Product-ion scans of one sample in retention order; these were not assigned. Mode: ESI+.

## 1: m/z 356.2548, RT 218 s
[356.2587,100],
[243.1712,33],
[116.0710,25],
[354.2043,19],
[211.0869,18],
[211.1491,18],
[218.1305,17],
[240.1532,17],
[239.1760,16],
[283.1514,16],
[228.0594,16],
[267.1977,14],
[154.1617,14],
[238.1614,13]

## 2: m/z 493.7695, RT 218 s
[116.0702,100],
[229.1526,39],
[235.1444,20],
[263.1407,20],
[245.1336,14],
[236.1408,11],
[244.1275,10],
[252.1405,10],
[491.2832,10],
[215.1350,8],
[264.1434,8],
[217.1350,8],
[201.1021,7],
[117.0566,7]

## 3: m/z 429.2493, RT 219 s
[229.1546,100],
[429.2487,62],
[299.1078,54],
[174.0585,38],
[227.1481,25],
[412.1865,19],
[298.1632,19],
[300.1418,17],
[316.1591,16],
[215.1331,15],
[203.0995,13],
[324.0999,13],
[171.0918,11],
[230.1615,11]

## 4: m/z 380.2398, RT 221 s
[180.1137,100],
[229.1559,65],
[321.1940,47],
[293.1980,41],
[181.1164,22],
[230.1581,17],
[217.1306,17],
[322.1917,12],
[116.0708,11],
[169.1003,11],
[374.1689,10],
[183.1499,9],
[324.1768,9],
[232.0837,9]

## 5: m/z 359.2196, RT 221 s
[229.1537,100],
[279.1448,49],
[166.0598,46],
[166.0341,19],
[277.1196,16],
[116.0699,15],
[277.1618,14],
[251.1452,14],
[103.0538,11],
[237.1323,11],
[87.1044,10],
[99.0985,10],
[164.0390,10],
[130.0461,10]

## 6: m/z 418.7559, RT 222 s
[229.1556,100],
[285.1334,36],
[398.2228,20],
[251.1568,16],
[183.1461,13],
[230.1527,11],
[257.1342,10],
[261.1367,10],
[230.1208,10],
[212.1137,10],
[399.2398,9],
[286.1304,8],
[116.0703,8],
[268.1061,8]

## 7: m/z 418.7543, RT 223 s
[229.1533,100],
[171.1517,52],
[199.1456,50],
[285.1314,38],
[116.0705,22],
[398.2157,20],
[230.1168,18],
[263.1412,17],
[244.1378,17],
[183.1437,16],
[365.2323,15],
[305.1548,15],
[255.1375,13],
[301.1447,13]

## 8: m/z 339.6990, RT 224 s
[116.0714,100],
[212.1169,56],
[185.1087,12],
[325.2012,11],
[195.0925,8],
[223.0850,7],
[280.1806,7],
[326.1955,6],
[213.1193,5],
[281.1790,4],
[257.1393,4],
[105.0394,3]

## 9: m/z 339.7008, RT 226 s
[116.0713,100],
[212.1168,74],
[325.2008,21],
[325.1425,14],
[185.1040,13],
[213.1244,10],
[293.1182,7],
[316.0707,6],
[273.1411,5],
[143.0890,5],
[166.0983,5],
[241.1223,5],
[121.0860,5],
[171.1089,4]

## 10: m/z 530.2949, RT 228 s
[229.1541,100],
[530.2988,24],
[215.1380,12],
[244.1320,11],
[229.1157,10],
[245.1277,8],
[284.1437,7],
[273.1329,7],
[384.2231,6],
[183.1445,6],
[376.2198,6],
[120.0673,5],
[245.0856,5],
[203.0938,5]

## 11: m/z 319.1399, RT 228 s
[319.1389,100],
[277.1315,32],
[232.1231,11],
[231.1221,11],
[167.1544,5],
[163.0669,5],
[271.0831,5],
[115.0763,4],
[163.0445,4],
[189.0652,4],
[261.1509,4],
[111.0405,4],
[205.1034,4],
[149.0813,4]

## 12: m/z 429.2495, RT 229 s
[429.2481,100],
[298.1765,56],
[227.1546,47],
[171.0912,23],
[316.1653,19],
[158.0847,9],
[215.1365,9],
[229.1492,8],
[312.1647,7],
[317.1661,7],
[299.1799,6],
[116.0732,5],
[270.1612,5],
[199.0864,5]

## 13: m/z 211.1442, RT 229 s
[183.1497,100],
[182.1171,48],
[194.1171,47],
[109.0622,40],
[138.1406,34],
[165.0083,33],
[180.1579,30],
[184.1501,28],
[164.0945,26]

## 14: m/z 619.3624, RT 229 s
[457.2677,100],
[227.1019,88],
[199.1446,64],
[583.3168,64],
[455.2649,57],
[245.1184,51],
[229.1552,48],
[231.1703,44],
[230.1158,41],
[360.1828,41],
[247.1066,40],
[342.1850,38],
[344.1791,38],
[171.1486,37]

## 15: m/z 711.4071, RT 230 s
[344.1815,100],
[496.3098,28],
[230.1140,27],
[227.1001,26],
[229.1563,25],
[298.1748,24],
[345.1823,22],
[245.1201,20],
[360.1900,20],
[199.1064,14],
[397.2379,12],
[455.2654,12],
[342.1777,11],
[263.1288,9]

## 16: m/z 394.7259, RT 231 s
[223.1450,100],
[279.1417,46],
[229.1543,29],
[350.2101,29],
[269.1500,23],
[244.1315,17],
[194.1166,16],
[378.2115,13],
[316.1839,12],
[195.1330,11],
[224.1459,11],
[280.1277,10],
[351.2109,10],
[238.1253,10]

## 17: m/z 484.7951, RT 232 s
[229.1523,100],
[215.1427,75],
[298.1773,59],
[473.2825,57],
[132.0986,48],
[245.1330,45],
[185.1631,45],
[199.1357,41],
[272.1520,40],
[116.0728,38],
[244.1289,37],
[211.1496,35],
[352.1515,34],
[280.1568,32]

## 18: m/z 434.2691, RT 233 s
[296.1987,100],
[197.1268,53],
[395.2651,41],
[86.0992,33],
[217.1304,29],
[132.1023,23],
[120.0821,20],
[367.2725,20],
[396.2822,19],
[169.1314,16],
[160.0343,15],
[393.2234,15],
[353.2291,15],
[220.1158,14]

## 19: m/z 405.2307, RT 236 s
[244.1270,100],
[243.1445,77],
[370.1740,49],
[147.0613,37],
[228.1117,35],
[102.0588,35],
[165.1080,29],
[173.1333,28],
[209.1284,25],
[212.1365,24],
[182.0910,23],
[112.1142,23],
[169.0814,23],
[324.1435,23]

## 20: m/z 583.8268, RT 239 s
[360.1905,100],
[344.1820,80],
[241.1558,63],
[326.2066,61],
[242.1544,56],
[229.1530,56],
[227.0977,42],
[245.1257,41],
[245.1082,41],
[229.1197,36],
[215.1429,36],
[263.1400,32],
[342.1764,31],
[259.1081,30]

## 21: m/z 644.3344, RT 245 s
[229.1534,100],
[244.1308,32],
[340.1868,27],
[129.0988,18],
[245.1201,17],
[324.1317,15],
[642.3333,15],
[211.1354,14],
[326.2094,13],
[416.1778,13],
[415.2070,13],
[449.2589,12],
[418.1474,12],
[324.2080,12]

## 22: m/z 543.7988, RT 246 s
[116.0704,100],
[233.1433,25],
[229.1551,24],
[392.1742,13],
[234.1464,11],
[261.1521,10],
[230.1591,9],
[337.1699,8],
[505.2608,8],
[376.2133,8],
[245.1076,7],
[337.1456,7],
[429.7143,7],
[205.1168,7]

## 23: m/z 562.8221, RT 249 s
[229.1564,100],
[344.1833,46],
[217.1198,31],
[455.2730,28],
[344.1273,26],
[199.1462,25],
[472.2315,25],
[195.1124,24],
[245.1178,23],
[343.1823,23],
[199.1069,21],
[118.0874,20],
[180.0861,18],
[247.1609,17]

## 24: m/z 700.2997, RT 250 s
[420.1957,100],
[307.1120,45],
[567.2570,34],
[120.0799,24],
[281.1136,22],
[421.1977,19],
[473.2710,16],
[568.2610,16],
[392.2029,12],
[86.0952,7],
[422.1991,7],
[279.1169,6],
[394.1969,6],
[229.1487,6]

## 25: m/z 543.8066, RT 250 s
[229.1523,100],
[116.0701,89],
[207.1127,81],
[233.1376,32],
[245.1353,28],
[358.1974,24],
[205.1398,20],
[230.1593,19],
[244.1167,18],
[86.0937,17],
[473.2718,17],
[434.7271,15],
[129.0595,15],
[171.1152,15]

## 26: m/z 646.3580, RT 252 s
[360.1927,100],
[646.3660,53],
[263.1380,40],
[361.1929,29],
[229.1581,24],
[259.1756,17],
[245.1135,14],
[287.1771,9],
[264.1435,9],
[229.1139,9],
[384.2276,9],
[326.2074,7],
[602.3382,7],
[384.1912,7]

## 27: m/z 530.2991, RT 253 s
[530.2925,100],
[229.1551,71],
[231.1688,18],
[155.0857,17],
[364.2161,17],
[255.1168,14],
[299.1384,14],
[284.1390,14],
[244.1634,13],
[528.3236,13],
[229.0807,12],
[233.1487,12],
[201.1264,12],
[117.0622,12]

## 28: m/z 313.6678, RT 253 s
[200.1622,100],
[173.1209,33],
[295.2275,28],
[312.1472,27],
[107.0853,20],
[301.1324,19],
[203.8404,18],
[263.1882,18],
[259.1044,17],
[278.2309,15],
[201.1337,15],
[116.0652,14],
[277.1108,14],
[239.1193,14]

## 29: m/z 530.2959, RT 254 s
[229.1510,100],
[271.1451,40],
[116.0724,37],
[215.1373,35],
[243.1498,28],
[132.1030,25],
[299.1384,25],
[137.0729,21],
[245.1137,21],
[527.2657,20],
[300.1439,19],
[227.1184,19],
[284.1501,18],
[528.3282,18]

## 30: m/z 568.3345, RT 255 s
[230.1155,100],
[310.0776,63],
[229.1513,33],
[221.0874,32],
[193.0946,31],
[231.1112,29],
[244.1357,25],
[282.0900,24],
[329.1765,19],
[184.1452,17],
[187.1257,17],
[318.1395,17],
[195.1020,16],
[468.2508,16]

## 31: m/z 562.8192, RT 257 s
[229.1553,100],
[199.1430,82],
[344.1794,68],
[263.1290,45],
[472.2780,44],
[342.1889,41],
[227.1019,39],
[174.1245,35],
[345.1817,32],
[375.2279,32],
[480.1920,31],
[195.1124,29],
[431.1549,28],
[344.1150,27]

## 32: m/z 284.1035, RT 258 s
[238.0934,100],
[185.0746,76],
[167.0596,56],
[163.1509,27],
[213.0648,23],
[204.9357,20],
[239.1054,20],
[105.0728,17],
[85.0988,16],
[207.1181,15],
[165.0700,15],
[186.0776,15],
[196.0565,15],
[251.1557,15]

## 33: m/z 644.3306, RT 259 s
[229.1545,100],
[644.3312,22],
[340.1869,19],
[360.1889,11],
[257.1523,9],
[230.1588,8],
[255.1157,8],
[416.1775,7],
[227.1123,6],
[388.1955,5],
[493.2566,4],
[361.1966,4],
[296.1610,4],
[229.1004,4]

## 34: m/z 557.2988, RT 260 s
[360.1902,100],
[245.1140,36],
[342.1837,21],
[326.1971,16],
[197.1216,15],
[287.1859,15],
[229.1480,15],
[263.1271,14],
[361.1835,13],
[455.2547,12],
[215.1424,12],
[209.0973,12],
[244.1348,11],
[219.1379,10]

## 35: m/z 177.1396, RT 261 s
[177.1358,100],
[105.0742,39],
[134.0849,28]

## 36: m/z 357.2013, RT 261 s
[229.1577,100],
[247.1215,41],
[275.1189,28],
[310.1235,26],
[104.0557,19],
[193.0336,17],
[248.1207,17],
[170.1203,16],
[120.0133,16],
[215.1318,16],
[154.1490,15],
[276.1136,15],
[228.1665,14],
[263.1271,14]

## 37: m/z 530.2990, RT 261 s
[229.1547,100],
[200.0713,73],
[299.1376,63],
[155.0827,30],
[132.1062,20],
[300.1155,17],
[172.0756,17],
[230.1541,16],
[227.0755,13],
[300.1440,13],
[169.1236,13],
[256.1669,12],
[203.0650,12],
[245.1046,12]

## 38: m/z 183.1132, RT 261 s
[183.1111,100],
[165.0987,48],
[97.9665,41],
[136.1165,41],
[165.0545,40],
[161.1074,29],
[159.9729,27],
[177.9446,26],
[154.1064,24],
[159.9313,17],
[168.1787,16]

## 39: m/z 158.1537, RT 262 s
[102.0929,100]

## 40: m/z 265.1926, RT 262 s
[247.1861,100],
[206.1397,65],
[177.1006,63],
[167.0959,52],
[166.0872,48],
[247.1662,43],
[233.1633,35],
[220.1568,15]

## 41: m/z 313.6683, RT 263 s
[273.1368,100],
[116.0702,95],
[301.1325,76],
[274.1386,27],
[273.0945,14],
[188.0452,13],
[206.0590,11],
[189.0730,10],
[231.1147,10],
[270.1341,9],
[229.1216,8],
[232.1217,8],
[183.1416,8],
[231.0860,8]

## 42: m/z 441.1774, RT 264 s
[266.1327,100],
[294.1224,78],
[324.0993,29],
[185.0708,29],
[207.0840,27],
[201.1648,27],
[211.1450,26],
[229.1484,25],
[118.0832,24],
[231.1165,24],
[387.1928,24],
[295.1181,22],
[377.2201,22],
[327.2078,19]

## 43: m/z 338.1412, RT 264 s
[320.1285,100],
[144.0448,46],
[245.1355,32],
[274.1369,29],
[241.0811,24],
[178.1361,24],
[227.0584,24],
[224.0608,22],
[145.1249,22],
[131.0535,21],
[260.1069,21],
[269.0930,20],
[193.0309,20],
[279.1440,20]

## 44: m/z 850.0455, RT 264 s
[808.0033,100],
[850.0399,26],
[543.9683,20],
[230.1137,19],
[264.1340,18],
[245.1253,14],
[808.9994,14],
[244.1286,12],
[200.1494,12],
[360.1910,12],
[846.4711,11],
[675.9814,11],
[284.1578,10],
[379.2496,10]

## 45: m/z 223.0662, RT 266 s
[223.0636,100],
[159.9747,16],
[207.0752,12],
[219.2150,4]

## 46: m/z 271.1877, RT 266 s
[271.1855,100],
[211.1405,14],
[255.2011,11],
[264.9475,11],
[242.1432,11],
[211.1037,8],
[251.1554,8],
[254.2485,6],
[183.1458,6],
[159.0506,5],
[212.1297,3]

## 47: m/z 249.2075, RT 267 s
[181.0894,100],
[115.1104,70],
[102.1010,63],
[150.0908,45]

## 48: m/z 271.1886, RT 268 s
[271.1880,100],
[256.7612,11],
[236.0741,9],
[177.1187,8],
[175.1414,5],
[217.1050,4],
[170.0666,4]

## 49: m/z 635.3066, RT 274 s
[357.1812,100],
[520.2404,95],
[635.3067,60],
[521.2471,42],
[376.1902,25],
[358.1859,21],
[233.1324,18],
[492.2489,15],
[261.1238,12],
[116.0726,12],
[233.1708,7],
[522.2498,6],
[376.1569,6],
[359.1855,6]

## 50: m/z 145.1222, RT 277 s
[145.1248,100],
[89.0587,13],
[127.0458,6],
[103.0709,5],
[127.1091,5],
[118.0585,4]

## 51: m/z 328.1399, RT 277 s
[328.1360,100],
[213.1591,33],
[268.1217,32],
[298.0691,30],
[227.1035,27],
[310.1348,27],
[202.0977,25],
[244.1151,25],
[300.1460,25],
[194.0800,25],
[147.0521,24],
[229.1532,24],
[310.1196,24],
[267.2757,24]

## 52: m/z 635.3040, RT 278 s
[376.1872,100],
[229.1506,78],
[215.1357,38],
[358.1867,33],
[377.1994,33],
[267.1058,32],
[326.2310,31],
[180.8985,26],
[407.1955,26],
[315.1484,24],
[217.1185,23],
[230.1205,23],
[243.1435,22],
[520.2538,22]

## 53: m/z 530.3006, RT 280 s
[229.1531,100],
[530.3003,52],
[229.1286,34],
[197.1299,24],
[302.1494,22],
[230.1538,20],
[91.0571,18],
[528.2228,17],
[387.1938,14],
[515.2898,14],
[217.0855,13],
[484.2873,12],
[258.2066,12],
[199.1902,11]

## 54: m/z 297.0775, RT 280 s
[297.0764,100],
[282.0519,40],
[215.0308,17],
[183.0967,13],
[239.1339,13],
[257.2388,13],
[279.2231,12],
[250.1524,11],
[252.0520,10],
[253.0500,10]

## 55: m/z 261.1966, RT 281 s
[261.1994,100],
[136.0355,10],
[123.0915,7],
[136.0738,7],
[161.1097,6],
[243.1861,4],
[214.8450,2]

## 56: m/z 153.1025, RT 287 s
[153.1010,100],
[149.4776,21],
[97.9905,15]

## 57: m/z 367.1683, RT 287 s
[367.1693,100],
[365.1844,29],
[216.0388,19],
[365.1099,19],
[339.0858,17],
[325.1134,15],
[220.1090,15],
[209.1204,14],
[240.1347,12],
[249.0967,12],
[214.1525,12],
[321.2586,12],
[273.1305,10],
[173.1716,10]

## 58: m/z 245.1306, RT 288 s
[217.1356,100]

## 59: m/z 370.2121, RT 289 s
[229.1564,100],
[273.1385,31],
[230.1566,17],
[206.0580,16],
[183.1548,13],
[189.0437,10],
[229.1123,10],
[301.1015,9],
[211.1524,9],
[274.1415,9],
[364.1823,7],
[294.2119,6],
[86.0942,6],
[230.1283,6]

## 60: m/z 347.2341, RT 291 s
[200.1652,100],
[190.1379,24],
[229.1042,23],
[239.0945,23],
[234.1468,21],
[120.0812,18],
[201.1389,18],
[201.1653,17],
[169.1383,16],
[295.2278,15],
[157.1077,12],
[251.1484,11],
[345.1090,8]

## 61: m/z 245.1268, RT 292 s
[172.0834,100],
[227.1594,79],
[132.0937,75],
[216.8941,69],
[207.1282,64],
[154.0766,53],
[197.1356,53],
[199.0314,53],
[221.0441,51],
[226.1864,50]

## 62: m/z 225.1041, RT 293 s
[206.0819,100],
[133.0801,83],
[223.1958,68],
[207.0921,59],
[207.9459,52],
[179.0645,48]

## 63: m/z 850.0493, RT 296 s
[808.0038,100],
[850.0500,29],
[809.0259,16],
[451.9535,11],
[675.9863,10],
[211.1427,9],
[321.9270,8],
[227.1762,7],
[264.1195,7],
[236.9591,7],
[110.0671,7],
[175.9759,7],
[810.0354,7],
[734.3251,6]

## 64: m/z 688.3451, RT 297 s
[326.2059,100],
[335.1485,95],
[363.1453,61],
[268.0695,59],
[211.1442,51],
[688.3425,32],
[460.1935,29],
[183.1486,27],
[573.2756,25],
[250.0616,20],
[327.2107,19],
[336.1536,16],
[574.2812,16],
[364.1480,14]

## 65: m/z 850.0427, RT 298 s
[807.9927,100],
[850.0354,57],
[809.0275,20],
[675.9754,16],
[808.9445,13],
[248.9172,12],
[543.8306,11],
[807.9063,10],
[385.1842,10],
[655.9749,10],
[696.3478,10],
[373.0906,10],
[640.4330,10],
[336.2312,9]

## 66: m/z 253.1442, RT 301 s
[253.1441,100],
[225.1487,29],
[210.1250,4],
[237.1870,4],
[226.1558,3],
[97.9952,2],
[225.0601,2],
[225.0836,2],
[161.1338,2],
[169.0288,1],
[193.0112,1],
[230.9276,1],
[168.0847,1],
[177.0965,1]

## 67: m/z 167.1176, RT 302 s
[167.1205,100],
[144.0025,29],
[120.9822,15],
[162.0066,13],
[84.9597,12],
[112.9694,12]

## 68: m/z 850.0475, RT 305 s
[808.0021,100],
[850.0528,38],
[675.9745,27],
[809.0101,21],
[808.9609,18],
[299.9284,14],
[228.9080,11],
[411.9388,11],
[583.9606,11],
[409.1748,10],
[453.9611,10],
[675.8639,10],
[300.9120,9],
[810.0269,9]

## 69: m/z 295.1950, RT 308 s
[295.1918,100],
[221.1200,28],
[165.0507,16],
[239.1323,15],
[175.1113,14],
[85.0350,12],
[193.1250,11],
[205.0778,10],
[240.1338,10],
[241.1704,10],
[249.1816,9],
[221.0870,9],
[285.8893,8],
[183.0568,8]

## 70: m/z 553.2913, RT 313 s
[139.0875,100],
[119.0863,45],
[416.2162,31],
[415.2107,31],
[281.1386,17],
[121.0726,12],
[326.2113,12],
[437.1822,11],
[135.0748,11],
[86.0978,11],
[187.1548,10],
[230.1187,10],
[438.1708,9],
[140.0918,8]

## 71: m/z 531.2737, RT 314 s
[119.0860,100],
[531.2759,33],
[263.1288,23],
[120.0919,15],
[133.0655,12],
[415.2115,11],
[397.2011,11],
[235.1487,8],
[237.1681,7],
[261.1151,6],
[118.0871,5],
[398.2049,5],
[199.1149,4],
[411.1812,4]

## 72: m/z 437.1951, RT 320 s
[437.1964,100],
[203.1817,23],
[419.1507,20],
[175.0655,17],
[187.1433,14],
[314.1200,14],
[399.1237,11],
[241.0743,10],
[309.1882,9],
[131.0666,9],
[313.0357,9],
[262.9931,8],
[395.9537,8],
[435.3352,8]

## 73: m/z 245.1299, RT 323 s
[245.1335,100],
[187.0963,24],
[173.0750,20],
[229.1446,20],
[197.1282,20],
[214.1179,18],
[218.0793,17],
[120.0827,15],
[227.1952,10],
[204.1422,8]

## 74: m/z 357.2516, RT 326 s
[357.2510,100],
[301.1779,15],
[245.1309,12],
[311.1339,7],
[227.1222,6],
[284.1756,5],
[246.1312,5],
[340.2781,5],
[309.9991,5],
[314.2056,5],
[339.2231,5],
[212.0971,5],
[212.1393,4],
[117.0245,4]

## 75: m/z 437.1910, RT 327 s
[437.1973,100],
[195.0670,24],
[213.1642,24],
[162.0747,20],
[180.0998,19],
[265.1450,15],
[385.1544,15],
[371.1117,12],
[211.0936,12],
[430.6650,8]

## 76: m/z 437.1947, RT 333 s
[206.0843,100],
[211.1407,100],
[238.0361,98],
[335.1561,98],
[397.2642,87],
[275.0916,83],
[293.0786,54],
[399.1816,31]

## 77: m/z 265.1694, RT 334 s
[265.1693,100],
[167.0961,8],
[201.0522,8],
[143.0864,5],
[197.1173,2]

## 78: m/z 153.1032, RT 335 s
[153.1045,100],
[152.0715,17],
[153.2155,5]

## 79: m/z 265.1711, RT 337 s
[265.1693,100],
[123.0936,12],
[86.0941,11],
[231.1937,11],
[201.0172,8],
[208.0111,7],
[195.1244,7],
[121.0981,5],
[143.0879,4],
[218.0492,4],
[187.1287,4]

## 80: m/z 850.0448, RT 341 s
[808.0021,100],
[850.0469,47],
[808.9974,37],
[405.1403,14],
[299.9255,13],
[316.1493,13],
[431.9595,13],
[331.1547,11],
[655.9750,10],
[175.0960,9],
[287.1364,9],
[155.9870,9],
[187.1368,9],
[675.9644,8]

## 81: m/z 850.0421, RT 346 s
[807.9976,100],
[850.0493,29],
[675.9736,23],
[809.0312,17],
[245.9363,14],
[809.0035,14],
[201.1438,11],
[563.9673,9],
[675.8310,9],
[236.9659,8],
[247.9337,8],
[533.3168,7],
[300.0679,7],
[344.9423,7]

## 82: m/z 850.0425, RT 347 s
[807.9993,100],
[850.0552,57],
[809.0016,24],
[284.1609,17],
[675.9896,17],
[316.1407,16],
[203.0735,16],
[523.9573,13],
[319.9398,12],
[636.9778,10],
[675.8795,10],
[809.0535,9],
[299.9341,9],
[523.2460,9]

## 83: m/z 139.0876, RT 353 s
[139.0893,100],
[121.0791,27]

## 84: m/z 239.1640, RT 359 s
[239.1620,100],
[85.1019,28],
[197.1324,26],
[161.0048,23],
[97.0956,20],
[138.1211,14]

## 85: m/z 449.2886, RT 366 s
[449.2919,100],
[305.0950,17],
[235.9845,14],
[233.1805,12],
[341.0833,10],
[291.2768,10],
[385.0999,9],
[294.0848,8],
[445.1930,8]

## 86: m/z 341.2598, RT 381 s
[341.2570,100],
[229.1347,11],
[225.0169,10],
[299.1584,10],
[305.2793,9],
[207.0744,8],
[285.1860,7],
[339.2546,6],
[132.1008,6],
[287.1775,5],
[269.1657,4],
[149.1099,2],
[323.2946,2]

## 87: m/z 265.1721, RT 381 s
[265.1740,100],
[161.1035,16],
[96.0480,4]

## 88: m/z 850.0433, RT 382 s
[808.0005,100],
[850.0473,66],
[807.9229,36],
[675.9991,26],
[809.0112,21],
[231.0753,17],
[285.1689,17],
[522.9622,17],
[280.1179,15],
[808.9506,14],
[304.1363,14],
[566.9338,14],
[583.9996,14],
[175.9886,14]

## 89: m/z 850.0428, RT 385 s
[807.9924,100],
[850.0429,53],
[807.9276,29],
[415.1289,28],
[675.9796,22],
[808.9680,20],
[268.2033,15],
[563.9591,15],
[176.0712,15],
[251.1102,13],
[129.1076,12],
[726.7486,12],
[229.9278,12],
[166.0340,11]

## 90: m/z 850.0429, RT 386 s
[807.9949,100],
[850.0530,69],
[808.9857,29],
[809.0165,26],
[231.0833,25],
[675.9718,17],
[583.9374,16],
[284.1617,16],
[440.2851,16],
[480.3450,16],
[385.1585,15],
[693.0348,15],
[808.9269,14],
[579.4722,13]

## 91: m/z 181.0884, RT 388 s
[107.0501,100],
[149.0599,21],
[149.0422,11],
[120.0865,7],
[123.0421,6],
[108.0561,4]

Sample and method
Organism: Staphylococcus haemolyticus
Mass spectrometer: maXis
Preparation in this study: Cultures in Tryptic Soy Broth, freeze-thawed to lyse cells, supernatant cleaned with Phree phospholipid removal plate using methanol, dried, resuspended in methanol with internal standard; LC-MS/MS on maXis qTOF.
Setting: healthy human skin isolate
Material: bacterial culture supernatant extract
Medium: Tryptic Soy Broth
Extract: methanol
Project: Staphylococcus healthy skin isolates
Repository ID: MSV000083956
